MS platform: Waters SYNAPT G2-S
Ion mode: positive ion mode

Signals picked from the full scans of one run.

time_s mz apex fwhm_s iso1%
341 392.206 4.9e2 9 -
341 325.181 4.7e2 12 -
341 405.094 4.7e2 15 -
341 517.164 4.7e2 12 -
341 385.287 4.3e2 28 -
342 317.101 1.0e3 12 -
342 372.103 6.9e2 27 -
342 559.234 5.9e2 45 -
342 688.510 5.7e2 39 -
342 277.097 5.5e2 19 -
342 327.082 5.3e2 41 -
342 131.006 5.1e2 28 -
342 267.117 4.6e2 14 -
343 349.179 7.4e2 52 -
343 488.503 6.4e2 60 -
343 443.326 4.7e2 15 -
344 317.079 9.0e2 20 -
344 326.099 6.9e2 85 -
344 251.030 6.3e2 34 -
344 424.196 5.6e2 53 -
344 472.443 4.7e2 12 -
344 365.136 4.4e2 10 -
344 390.162 4.0e2 17 -
345 506.209 7.9e2 48 -
345 413.259 5.8e2 42 -
345 184.094 5.6e2 27 -
345 416.110 5.3e2 9 -
345 314.137 4.8e2 52 -
345 176.873 4.7e2 16 -
345 348.178 4.7e2 20 -
345 225.121 4.6e2 38 -
345 190.141 4.1e2 9 -
346 688.190 9.1e2 74 -
346 527.273 7.0e2 50 -
346 336.215 6.7e2 64 -
346 425.203 5.6e2 83 -
346 261.128 5.4e2 21 -
346 294.138 4.8e2 10 -
346 365.105 4.7e2 11 -
346 319.075 4.4e2 9 -
